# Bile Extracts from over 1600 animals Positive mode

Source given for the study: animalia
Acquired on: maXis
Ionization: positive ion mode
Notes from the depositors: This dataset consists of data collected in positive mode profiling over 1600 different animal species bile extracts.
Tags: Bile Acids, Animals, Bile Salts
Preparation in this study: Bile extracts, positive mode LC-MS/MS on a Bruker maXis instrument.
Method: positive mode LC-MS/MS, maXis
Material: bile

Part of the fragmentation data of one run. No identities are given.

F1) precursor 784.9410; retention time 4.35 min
++++ (> 50 %) | 480.278,538.281
+++ (15–50 %) | 481.279,520.273,539.280
++ (4–15 %) | 462.268,482.280,498.291,502.255,503.259,516.297,521.268,540.282
+ (≤ 4 %) | 337.256,483.275

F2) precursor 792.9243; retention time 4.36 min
++++ (> 50 %) | 480.276
+++ (15–50 %) | 481.283,538.279
++ (4–15 %) | 255.213,337.238,462.254,482.282,498.287,518.220,520.271,539.275
+ (≤ 4 %) | 126.016,175.147,370.167,502.258

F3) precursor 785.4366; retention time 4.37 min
++++ (> 50 %) | 480.278,538.279
+++ (15–50 %) | 481.275,502.258,520.271,539.279
++ (4–15 %) | 148.006,224.061,462.268,482.277,498.277,503.262,516.290,521.278,522.272,540.258,540.283
+ (≤ 4 %) | 126.022,201.167,481.208,483.266

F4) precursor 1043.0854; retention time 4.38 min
++++ (> 50 %) | 480.277,538.279
+++ (15–50 %) | 481.284,498.287,516.299,539.286
++ (4–15 %) | 480.155,482.278,499.295,517.298,520.263,521.274,540.278
+ (≤ 4 %) | 500.279,518.252,521.241

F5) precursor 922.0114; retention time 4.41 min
++++ (> 50 %) | 922.015
+++ (15–50 %) | 480.275
++ (4–15 %) | 677.992,790.001
+ (≤ 4 %) | 183.102,621.915

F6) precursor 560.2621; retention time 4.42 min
++++ (> 50 %) | 560.261
++ (4–15 %) | 558.235
+ (≤ 4 %) | 126.020,131.118,137.097,159.061,169.985,181.103,185.108,201.171,208.060,464.278,512.221,524.232,536.224,542.245,554.226,557.258,557.406

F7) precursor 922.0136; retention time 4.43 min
++++ (> 50 %) | 922.019
++ (4–15 %) | 175.136,480.275,560.277
+ (≤ 4 %) | 169.105,338.254,481.273,554.114,677.977,789.992,836.353

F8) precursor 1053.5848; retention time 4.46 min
++++ (> 50 %) | 538.280
+++ (15–50 %) | 520.270,539.285
++ (4–15 %) | 480.280,481.285,482.266,502.209,502.252,503.265,521.264,539.217,540.293,560.258
+ (≤ 4 %) | 481.225,498.290,503.225,536.270,538.149

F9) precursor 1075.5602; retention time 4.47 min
++++ (> 50 %) | 560.259
+++ (15–50 %) | 480.264,538.274,561.258
++ (4–15 %) | 481.278,482.297,498.288,520.265,539.285,542.256,559.236,559.318,562.246,970.512,999.539,1055.529,1073.418
+ (≤ 4 %) | 443.181,462.282

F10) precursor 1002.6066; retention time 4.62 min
++++ (> 50 %) | 464.281
+++ (15–50 %) | 465.285
++ (4–15 %) | 466.283,482.291,483.296

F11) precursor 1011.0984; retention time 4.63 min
++++ (> 50 %) | 464.281,522.285
+++ (15–50 %) | 465.285,482.292,523.289
++ (4–15 %) | 466.284,478.260,483.299,500.302,501.308,504.269,524.283,999.607,1000.616
+ (≤ 4 %) | 480.274,484.292

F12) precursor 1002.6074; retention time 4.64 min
++++ (> 50 %) | 464.281
+++ (15–50 %) | 465.285
++ (4–15 %) | 466.283,482.291,483.296

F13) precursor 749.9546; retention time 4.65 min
++++ (> 50 %) | 464.281
+++ (15–50 %) | 465.286
++ (4–15 %) | 466.283,482.292
+ (≤ 4 %) | 339.269,483.298

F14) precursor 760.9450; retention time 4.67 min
++++ (> 50 %) | 464.281,522.285
+++ (15–50 %) | 465.282,486.266,504.274,523.287
++ (4–15 %) | 148.003,466.283,482.294,483.288,487.268,505.281,524.288
+ (≤ 4 %) | 339.264,506.281

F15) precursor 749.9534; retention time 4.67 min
++++ (> 50 %) | 464.282
+++ (15–50 %) | 465.284
++ (4–15 %) | 339.268,466.287,482.291
+ (≤ 4 %) | 483.297

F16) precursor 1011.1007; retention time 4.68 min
++++ (> 50 %) | 464.281,522.283
+++ (15–50 %) | 465.286,482.291,500.302,523.291
++ (4–15 %) | 466.280,478.263,480.258,483.296,501.306,504.274,524.287,999.606,1000.601
+ (≤ 4 %) | 486.271

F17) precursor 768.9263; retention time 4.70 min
++++ (> 50 %) | 464.281
+++ (15–50 %) | 465.285,504.273,522.287
++ (4–15 %) | 201.164,339.268,466.235,466.285,482.298,486.227,486.272,502.229,523.290,544.282
+ (≤ 4 %) | 126.018,505.277

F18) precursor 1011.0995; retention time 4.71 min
++++ (> 50 %) | 464.282,522.283
+++ (15–50 %) | 465.281,482.293,523.287
++ (4–15 %) | 464.194,466.275,478.261,480.275,483.294,484.302,500.304,501.311,504.267,524.292,999.607,1000.601

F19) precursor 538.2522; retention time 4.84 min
++++ (> 50 %) | 538.247
+++ (15–50 %) | 147.999,502.256,520.238
++ (4–15 %) | 126.026,150.005,184.076,503.243,520.171,521.177,521.233
+ (≤ 4 %) | 97.087,109.051,109.077,177.160,185.137,214.002,258.236,347.248,501.248,502.114,503.165

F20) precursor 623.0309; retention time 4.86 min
++++ (> 50 %) | 540.006,623.031
+++ (15–50 %) | 393.970,415.971,455.987,475.991,477.986,558.018
++ (4–15 %) | 269.939,287.945,289.944,290.926,291.940,329.956,331.952,351.959,353.957,373.967,413.977,457.978,541.010,559.024

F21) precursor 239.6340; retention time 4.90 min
++++ (> 50 %) | 126.020
+++ (15–50 %) | 108.011,133.096,157.099,173.097,199.150
++ (4–15 %) | 105.064,119.083,128.015,131.084,134.103,143.083,145.102,147.084,147.115,159.120,161.099,163.110,173.134,175.111,189.166,217.156

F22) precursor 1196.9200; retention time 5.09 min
++++ (> 50 %) | 414.296
+++ (15–50 %) | 415.299
++ (4–15 %) | 416.303,432.307
+ (≤ 4 %) | 433.310,805.599

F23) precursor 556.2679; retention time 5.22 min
++++ (> 50 %) | 556.268
+++ (15–50 %) | 184.075
++ (4–15 %) | 104.105,135.112,142.940,149.015,161.125,183.078,201.164,203.174,215.154,241.197,273.214,334.943,457.301,457.327,494.345,500.176,522.331,524.242,554.246,554.272

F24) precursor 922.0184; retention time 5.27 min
++++ (> 50 %) | 922.020
++ (4–15 %) | 114.070,301.128,304.157,337.246,372.166,449.215,789.984,860.324

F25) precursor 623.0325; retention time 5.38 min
++++ (> 50 %) | 540.007,623.032
+++ (15–50 %) | 393.972,413.976,415.970,455.981,475.994,477.989,558.017
++ (4–15 %) | 269.932,287.949,289.944,290.925,291.932,331.954,351.960,353.954,373.968,457.985,478.985,541.014,559.028

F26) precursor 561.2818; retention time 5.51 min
++++ (> 50 %) | 142.938
++ (4–15 %) | 144.941,148.003,184.068,441.327,561.275
+ (≤ 4 %) | 143.939,345.199,528.295

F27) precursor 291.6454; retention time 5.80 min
++++ (> 50 %) | 184.073
+++ (15–50 %) | 104.106,216.978,228.979,240.097
++ (4–15 %) | 107.088,112.988,119.085,125.000,130.995,149.009,162.944,165.010,185.066,190.961,198.968,210.970,241.086,244.020,246.958,246.994,258.041

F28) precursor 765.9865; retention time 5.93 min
++++ (> 50 %) | 518.319
+++ (15–50 %) | 104.106,459.243,496.339,519.322
++ (4–15 %) | 184.075,460.252,520.330
+ (≤ 4 %) | 478.341,518.201

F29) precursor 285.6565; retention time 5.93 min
++++ (> 50 %) | 184.071
+++ (15–50 %) | 104.107,149.007,167.021,216.975,228.974
++ (4–15 %) | 112.992,131.087,154.933,172.951,178.132,190.962,192.957,198.967,213.971,224.104,240.032,244.022,246.984,256.008,258.033

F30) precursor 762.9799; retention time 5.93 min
++++ (> 50 %) | 104.104,459.247,518.321
+++ (15–50 %) | 184.074,496.336,519.319
++ (4–15 %) | 105.111,140.067,459.144,460.240,497.340,518.200,519.205
+ (≤ 4 %) | 146.981,460.155,478.328,479.333,496.282,510.330,632.222

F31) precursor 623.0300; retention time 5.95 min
++++ (> 50 %) | 540.004,623.030
+++ (15–50 %) | 393.971,413.975,415.966,455.988,475.993,477.985,558.016
++ (4–15 %) | 269.939,289.944,290.931,291.935,331.950,333.955,351.952,353.964,395.969,414.965,416.962,457.977,541.004

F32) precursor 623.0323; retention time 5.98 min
++++ (> 50 %) | 540.009,623.028
+++ (15–50 %) | 393.968,413.977,455.985,475.995,477.985,558.019
++ (4–15 %) | 287.950,289.943,291.939,311.945,331.948,351.955,353.951,373.963,395.970,415.976,457.983,477.930,478.986,541.012

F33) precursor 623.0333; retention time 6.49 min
++++ (> 50 %) | 540.007,623.035
+++ (15–50 %) | 393.969,455.985,475.992,477.991,541.012,558.023
++ (4–15 %) | 246.928,289.936,290.928,309.954,331.952,351.951,352.946,353.955,373.960,391.969,413.971,415.971,457.981,478.975

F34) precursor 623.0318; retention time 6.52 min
++++ (> 50 %) | 540.004,623.033
+++ (15–50 %) | 393.965,455.988,475.991,477.988,541.002,558.013
++ (4–15 %) | 184.073,204.970,287.948,289.947,331.948,351.960,353.960,391.972,395.964,411.982,413.979,415.962,457.986,558.997

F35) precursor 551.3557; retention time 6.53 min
++++ (> 50 %) | 184.073,551.354
+++ (15–50 %) | 104.106
++ (4–15 %) | 124.996,176.991,185.077,186.083,212.112,258.112,341.289,461.262,532.317,532.376
+ (≤ 4 %) | 132.138,142.116,143.983,218.915,254.090,265.220,306.883,331.169,489.294

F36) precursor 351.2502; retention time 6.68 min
++++ (> 50 %) | 184.073,264.265
+++ (15–50 %) | 125.000
++ (4–15 %) | 184.022,185.080,264.221,265.267
+ (≤ 4 %) | 256.246

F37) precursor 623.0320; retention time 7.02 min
++++ (> 50 %) | 540.006,623.032
+++ (15–50 %) | 331.956,393.971,413.974,455.985,475.992,477.988,558.017
++ (4–15 %) | 245.936,269.940,274.922,289.944,290.003,291.944,311.944,351.954,353.949,395.956,415.970,457.983,541.006

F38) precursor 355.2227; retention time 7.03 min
++++ (> 50 %) | 184.074
+++ (15–50 %) | 185.076,264.265,265.273
++ (4–15 %) | 101.040,124.998,209.103,264.217,310.159,333.301

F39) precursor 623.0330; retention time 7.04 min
++++ (> 50 %) | 540.005,623.032
+++ (15–50 %) | 331.952,393.963,413.978,455.985,475.995,477.987,558.012
++ (4–15 %) | 269.936,289.944,291.936,333.949,351.963,373.964,391.966,395.973,414.987,415.970,457.982,539.907,541.001

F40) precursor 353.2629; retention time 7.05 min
++++ (> 50 %) | 184.072
+++ (15–50 %) | 264.267
++ (4–15 %) | 124.999,256.258,265.272

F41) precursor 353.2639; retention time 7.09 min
++++ (> 50 %) | 184.073
+++ (15–50 %) | 264.269
++ (4–15 %) | 124.995,185.077,265.271,353.261
+ (≤ 4 %) | 104.106,264.223

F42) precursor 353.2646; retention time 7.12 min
++++ (> 50 %) | 184.071,264.265
+++ (15–50 %) | 124.997
++ (4–15 %) | 185.083,256.267,265.273,331.203
+ (≤ 4 %) | 119.047

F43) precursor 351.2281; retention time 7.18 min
++++ (> 50 %) | 184.072
+++ (15–50 %) | 264.268
++ (4–15 %) | 124.996,185.072,256.257,265.271
+ (≤ 4 %) | 309.166,349.192

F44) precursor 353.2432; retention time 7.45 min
++++ (> 50 %) | 184.071
+++ (15–50 %) | 264.262
++ (4–15 %) | 95.086,124.998,185.077
+ (≤ 4 %) | 265.248

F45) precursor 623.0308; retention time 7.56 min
++++ (> 50 %) | 540.004,623.031
+++ (15–50 %) | 393.973,455.985,475.992,477.992,541.009,558.015
++ (4–15 %) | 287.943,289.938,329.961,331.955,333.952,351.960,353.946,393.936,395.959,413.978,415.969,457.986,478.964,495.992

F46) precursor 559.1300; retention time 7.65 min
++++ (> 50 %) | 559.130
++ (4–15 %) | 225.049
+ (≤ 4 %) | 184.080,223.064,224.065,226.040,287.023,299.059,300.063,301.056,302.057,355.068,357.067,358.071,421.221

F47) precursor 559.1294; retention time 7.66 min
++++ (> 50 %) | 559.132
++ (4–15 %) | 225.035
+ (≤ 4 %) | 184.063,223.062,226.039,226.070,227.042,227.975,283.030,286.012,287.008,299.061,300.061,301.065,302.056,357.069,358.060,372.114

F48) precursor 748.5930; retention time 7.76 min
++++ (> 50 %) | 184.072,310.311
+++ (15–50 %) | 311.309,341.295
++ (4–15 %) | 184.027,185.079,186.069,200.938,226.947,328.318,341.259,727.578
+ (≤ 4 %) | 113.136,185.063,266.261,311.254,342.224,342.324,343.050,343.217,361.290,600.418

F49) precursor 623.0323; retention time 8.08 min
++++ (> 50 %) | 540.004,623.028
+++ (15–50 %) | 331.957,393.975,415.964,455.992,475.997,477.990,558.016
++ (4–15 %) | 289.940,290.924,311.940,329.239,329.950,351.958,352.940,353.949,413.972,457.989,478.973,541.006,620.115

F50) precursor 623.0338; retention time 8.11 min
++++ (> 50 %) | 540.004,623.026
+++ (15–50 %) | 331.950,351.958,393.966,413.974,455.988,475.991,477.991,558.018
++ (4–15 %) | 158.966,291.946,329.968,333.928,373.966,391.975,395.969,415.975,457.977,477.926,539.890,541.011

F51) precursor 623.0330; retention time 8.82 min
++++ (> 50 %) | 540.006
+++ (15–50 %) | 158.963,226.951,331.945,393.967,413.978,415.974,455.988,475.977,477.989,539.909,541.011,558.011
++ (4–15 %) | 140.068,216.924,248.970,284.839,289.943,329.950,330.937,372.955,559.017

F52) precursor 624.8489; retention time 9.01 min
++++ (> 50 %) | 622.030
+++ (15–50 %) | 540.008,623.030
++ (4–15 %) | 158.963,216.921,218.918,226.945,353.945,393.975,415.975,455.980,477.987,558.016,621.928
+ (≤ 4 %) | 331.956,413.971

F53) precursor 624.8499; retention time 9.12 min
++++ (> 50 %) | 622.027
+++ (15–50 %) | 226.953
++ (4–15 %) | 158.965,200.947,216.922,413.969,475.984,477.991,540.004,558.022,621.904,623.031
+ (≤ 4 %) | 331.956,393.967,415.971

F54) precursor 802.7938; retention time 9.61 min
++++ (> 50 %) | 226.950
+++ (15–50 %) | 158.960,200.951
++ (4–15 %) | 146.985,184.068,216.921,218.917,227.953,268.960,270.981,336.925,352.887,362.926,416.797,430.913,431.919,462.805,621.457,623.490,734.660,734.701,764.982

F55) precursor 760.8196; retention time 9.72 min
++++ (> 50 %) | 184.072,226.951
+++ (15–50 %) | 158.962,216.920,218.923
++ (4–15 %) | 185.076,200.953,227.955,284.899,294.933,336.928,352.837,352.895,354.902,362.931,420.878
+ (≤ 4 %) | 187.085,225.873,258.919,328.899,422.853,422.894

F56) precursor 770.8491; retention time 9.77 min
++++ (> 50 %) | 226.952
++ (4–15 %) | 158.965,200.951,294.936,362.926

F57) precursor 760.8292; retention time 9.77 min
++++ (> 50 %) | 184.071,216.922,226.951
+++ (15–50 %) | 158.964,200.948
++ (4–15 %) | 134.999,185.079,218.899,218.920,284.909,299.037,352.897,354.893,362.904,362.928,420.884,422.871,430.911
+ (≤ 4 %) | 294.935,298.964,434.958

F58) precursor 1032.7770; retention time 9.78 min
++++ (> 50 %) | 226.952
+++ (15–50 %) | 216.925,352.881,362.930,420.885
++ (4–15 %) | 158.965,200.938,226.912,270.987,336.920,353.886,362.888,421.913,422.875,430.915,488.863,490.868,556.815,556.852,558.862,650.851,676.868

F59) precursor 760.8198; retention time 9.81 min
++++ (> 50 %) | 184.070,216.920,226.950
+++ (15–50 %) | 158.963,218.918,226.914,352.888
++ (4–15 %) | 124.991,162.049,185.073,200.934,200.952,227.947,243.944,284.915,294.935,354.885,362.911,362.936,420.877,430.925,559.526

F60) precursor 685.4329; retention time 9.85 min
++++ (> 50 %) | 685.432

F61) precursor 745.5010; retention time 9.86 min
++++ (> 50 %) | 200.950
+++ (15–50 %) | 226.949,270.969,336.928,685.444
++ (4–15 %) | 184.079,202.954,216.920,218.917,268.945,299.123,404.901,430.923,472.921,615.490,685.393,686.446

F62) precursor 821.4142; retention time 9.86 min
++++ (> 50 %) | 685.429,686.437
+++ (15–50 %) | 158.964,216.920,226.950
++ (4–15 %) | 184.073,200.950,218.924,243.932,270.977,274.879,282.279,284.914,287.983,352.897,354.887,420.886,494.279,570.487,642.469,686.376,687.451

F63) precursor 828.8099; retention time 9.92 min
++++ (> 50 %) | 216.921,226.950
+++ (15–50 %) | 218.922,352.896,362.927,420.886,430.893
++ (4–15 %) | 158.966,167.117,228.961,286.911,294.885,294.939,336.904,354.882,366.365,416.962,422.873,512.019,524.204,524.250,583.912
